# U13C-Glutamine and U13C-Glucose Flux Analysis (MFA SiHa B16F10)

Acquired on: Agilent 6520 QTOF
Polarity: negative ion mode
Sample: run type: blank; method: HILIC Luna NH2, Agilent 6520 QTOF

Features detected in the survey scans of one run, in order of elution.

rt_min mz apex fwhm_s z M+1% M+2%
33.38 443.127 1.0e3 8 - - -
33.40 409.241 1.6e3 70 - - -
33.42 441.870 1.4e3 10 - - -
33.42 220.066 1.3e3 70 - - -
33.43 196.906 1.7e3 105 - - -
33.43 465.155 1.7e3 30 - - -
33.43 434.973 1.4e3 41 - - -
33.43 442.873 9.4e2 20 - - -
33.47 291.098 1.7e3 21 - - -
33.47 381.906 1.0e3 24 - - -
33.48 439.876 1.7e3 30 - - -
33.48 210.932 1.7e3 48 - - -
33.50 500.836 1.1e3 29 - - -
33.50 261.126 9.7e2 12 - - -
33.52 198.955 1.4e3 44 - - -
33.52 233.045 1.0e3 10 - - -
33.55 235.181 1.0e3 26 - - -
33.57 234.922 1.0e3 12 - - -
33.58 263.102 1.2e3 19 - - -
33.58 330.920 1.2e3 10 1 34 -
33.60 349.077 1.0e3 51 - - -
33.62 277.120 1.1e3 8 - - -
33.63 353.140 1.1e3 27 - - -
33.68 260.921 1.2e3 20 - - -
33.68 398.864 1.0e3 37 - - -
33.70 737.592 1.0e3 60 - - -
33.70 367.243 9.7e2 45 - - -
33.72 286.103 1.3e3 31 - - -
33.72 290.063 1.1e3 12 - - -
33.73 171.140 9.2e2 10 - - -
33.78 362.897 9.1e2 25 - - -
33.83 291.102 1.8e3 25 - - -
33.83 249.039 1.7e3 10 - - -
33.83 393.287 9.7e2 12 - - -
33.87 330.994 1.7e3 72 - - -
33.88 330.919 1.4e3 81 - - -
33.88 448.990 1.2e3 12 - - -
33.90 249.034 1.8e3 26 - - -
33.92 192.910 1.1e3 22 - - -
33.95 599.232 1.5e3 45 - - -
